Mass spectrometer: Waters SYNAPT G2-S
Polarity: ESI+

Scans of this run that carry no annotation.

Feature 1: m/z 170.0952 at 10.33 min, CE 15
170.096	999
168.079	441
152.062	335
144.080	289
150.138	274
142.863	251
155.003	243
146.922	190
160.805	190
110.972	181
153.176	167
107.071	160
106.994	150
158.095	145
145.089	137
158.089	137
150.030	135
167.965	129
109.041	114
141.072	114
167.198	114

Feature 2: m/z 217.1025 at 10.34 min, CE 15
163.097	999
188.107	671
127.052	557
188.082	542
217.102	513
115.055	485
117.056	485
120.078	457
178.131	442
150.084	428
143.073	400
165.115	371
200.143	371
134.071	357
135.821	328
141.071	328
161.093	328
202.117	257
160.114	228
176.061	228
133.099	227
129.045	224

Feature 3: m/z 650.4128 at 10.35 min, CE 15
650.420	999
106.949	566
446.715	510
341.020	418
443.252	418
584.214	418
474.959	371
351.211	362
618.229	325
519.058	306
415.803	297
442.870	278
233.805	269
230.078	250
570.832	250
466.392	241
395.143	232
546.692	232
316.793	223
318.222	223
346.832	223
487.882	223

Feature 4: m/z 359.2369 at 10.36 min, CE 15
359.237	999
309.857	36
314.202	34
319.664	31
328.721	23
265.176	22
285.222	20
316.144	20
319.119	20
255.154	19
258.798	17
232.809	16
313.181	15
215.140	14

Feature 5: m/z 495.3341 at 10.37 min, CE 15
495.332	999
158.966	373
190.913	196
224.026	183
186.908	177
182.894	170
323.181	164
479.379	164
233.064	158
317.128	158
184.885	151
428.094	145
133.982	139
226.014	133
225.013	126
456.326	126
325.192	120
202.885	114
348.851	107
179.972	95
226.949	95
428.204	95

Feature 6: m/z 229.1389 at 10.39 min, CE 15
229.136	999
136.176	753
199.046	722
148.087	672
102.029	553
135.020	553
145.074	553
176.115	538
186.062	522
159.085	492
177.051	492
183.101	492
155.876	476
134.059	400
171.065	369
169.098	366
164.014	353
222.748	353
225.073	353
110.138	338
172.954	338
146.957	323

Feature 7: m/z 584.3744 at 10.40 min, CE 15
584.378	999
554.634	211
279.052	206
243.850	181
355.159	181
275.791	176
338.826	176
140.066	176
528.582	171
158.960	162
294.819	157
366.751	142
196.939	131
197.932	127
270.845	127
288.790	127
378.236	127
450.700	127
509.713	127
552.297	127
244.843	122
389.476	122

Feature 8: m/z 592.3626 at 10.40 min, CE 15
184.886	999
512.936	845
206.963	826
452.033	749
378.458	672
450.181	653
432.933	596
104.010	577
184.894	557
389.179	557
267.084	538
535.255	519
173.074	500
262.004	500
438.443	500
185.885	461
547.275	461
317.883	442
246.996	423
322.867	423
311.312	403
535.973	403

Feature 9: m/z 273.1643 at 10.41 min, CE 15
273.161	999
172.068	288
146.095	213
229.122	185
195.074	173
123.090	161
181.086	156
173.047	150
258.187	150
160.089	121
181.062	121
158.046	115
132.078	110
258.078	110
151.096	98
178.095	92
245.143	92
180.128	86
196.111	86
215.122	86

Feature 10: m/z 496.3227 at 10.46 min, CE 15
496.319	999
158.962	453
460.794	410
375.462	388
419.183	374
145.954	352
266.898	352
280.067	345
380.245	338
426.141	331
256.991	316
265.778	302
345.356	302
293.059	295
451.157	295
405.290	288
431.409	280
378.311	273
412.143	273
301.717	266
377.958	266
393.307	266

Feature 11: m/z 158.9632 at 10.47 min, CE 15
153.919	999
143.074	754
128.885	679
122.952	641
116.060	490
115.053	377
155.182	302

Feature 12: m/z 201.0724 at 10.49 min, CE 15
193.184	999
161.104	978
187.103	659
187.115	638
168.054	553
157.087	510
177.136	489
164.080	425
146.068	404
161.083	319
174.090	319
188.994	319
182.095	298

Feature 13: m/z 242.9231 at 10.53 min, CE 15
162.101	999
234.017	924
212.016	899
171.082	849
187.097	774
147.102	718
198.112	696
133.071	673
159.821	624
200.089	575
133.049	524
198.093	522
124.086	495
135.067	475
226.104	475
203.061	469
131.069	375
229.131	375

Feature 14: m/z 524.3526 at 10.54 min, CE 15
524.355	999
252.871	70
328.774	62
438.127	41
366.073	37
125.966	32
184.066	32
320.286	30
383.029	29
343.076	28
401.808	28
480.174	28
521.675	28
422.683	26
480.368	26
346.785	25
469.488	25
126.971	24
428.429	24
266.866	20
401.255	20
186.917	19

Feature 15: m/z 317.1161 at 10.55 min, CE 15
191.810	999
317.116	541
230.175	343
275.122	333
291.160	333
160.114	323
250.070	242
216.111	222
128.994	212
194.959	161
184.888	151
189.770	151
237.106	151

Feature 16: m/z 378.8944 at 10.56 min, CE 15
310.897	999
229.001	924
336.798	699
117.070	649
337.213	599
184.891	589
200.855	549
137.071	500
200.932	500
184.885	499
185.980	496
170.804	475
252.063	475
366.766	400
242.049	375
340.979	375
259.148	350

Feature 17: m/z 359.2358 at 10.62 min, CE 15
359.236	999
299.153	49
215.770	43
320.174	38
313.195	32
163.039	21
271.146	21
106.856	20
346.144	20

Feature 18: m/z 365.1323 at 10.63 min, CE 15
121.076	999
230.072	928
158.965	535
199.095	535

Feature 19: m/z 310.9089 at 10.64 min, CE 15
184.885	999
240.132	799
132.080	618
229.183	545
307.956	509
248.988	436
232.003	418
213.153	416
198.109	400
249.127	363
236.140	363
268.260	345
189.112	327
177.014	309
296.155	291
108.067	254
200.102	254

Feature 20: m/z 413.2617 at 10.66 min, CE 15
413.261	999
301.136	207
123.141	148
343.035	117
189.016	107
182.884	87
345.135	87
126.973	79
257.802	74
346.674	72
403.169	68
255.711	67
317.895	67
121.148	65
157.104	65
183.136	65
175.003	63
359.322	63
263.783	61
373.326	59
247.255	57
283.772	57

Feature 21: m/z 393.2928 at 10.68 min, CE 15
393.293	999
282.172	83
281.169	70
270.930	67
196.978	66
297.359	52
201.012	50
364.123	50
300.719	45
290.312	33
169.864	27
322.719	26
338.106	24
171.059	23
349.223	22
254.044	20

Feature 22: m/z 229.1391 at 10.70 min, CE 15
131.060	999
148.086	999
144.076	692
202.100	653
154.067	519
128.047	480
192.153	423
215.103	403
160.093	363
213.093	346
146.080	327
147.077	288

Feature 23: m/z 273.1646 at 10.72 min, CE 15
159.076	999
102.945	568
191.890	568
187.113	556
174.087	454
108.901	443
246.221	443
273.162	440
230.094	431
259.870	420
273.167	409
159.882	397
263.205	397
207.049	386
227.905	375
208.759	363
105.884	352
213.922	352
115.052	340
151.806	340
241.142	340
148.087	338

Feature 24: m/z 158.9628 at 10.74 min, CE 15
143.070	999
132.068	547
132.082	476
125.100	464
133.072	452
145.074	440
121.078	380
117.042	333
157.088	309
130.073	297
120.078	285
144.078	274
139.841	250
140.035	237
149.013	202

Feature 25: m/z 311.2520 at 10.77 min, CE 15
202.063	999
245.095	959
156.076	656
157.081	656
200.862	656
147.089	628
236.067	599
203.105	567
225.142	514
252.159	485
204.147	457
132.080	428
156.008	428
174.987	428
267.120	428
295.094	428
311.255	428
245.100	255

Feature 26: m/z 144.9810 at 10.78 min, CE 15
102.047	999
108.067	787
132.077	638
117.068	510
120.050	447
131.060	404
133.085	383
105.953	340
131.070	319
103.953	298
107.060	298

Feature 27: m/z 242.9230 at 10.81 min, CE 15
132.082	999
195.048	885
216.112	569
203.124	519
103.052	493
138.821	417
199.105	405
198.130	379
124.087	367
186.126	354
200.121	341
124.073	291
188.140	291
201.150	291
226.068	291
157.072	253
185.105	253
165.108	202
148.082	190
202.125	177

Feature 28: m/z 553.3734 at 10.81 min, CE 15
553.371	999
424.359	64
412.704	60
430.762	57
375.051	55
416.100	53
156.041	50
505.708	50
427.961	44
337.159	42
520.991	42
224.022	39
351.071	39
396.154	39
199.128	37
418.734	37
425.285	35
524.314	35
218.018	34
476.971	34
495.217	34
551.310	34

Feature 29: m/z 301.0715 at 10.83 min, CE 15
113.059	999
204.135	743
134.097	564
119.079	538
167.058	487
245.107	487
252.979	461
180.118	384

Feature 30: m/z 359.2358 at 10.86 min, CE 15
359.236	999
209.091	64
246.190	62
235.983	54
322.243	53
220.746	45
334.283	45
269.299	42
341.152	42
326.324	37
157.120	33
237.223	32
104.992	30
242.279	30
256.245	30
337.682	29
321.298	26
296.912	24
326.957	24
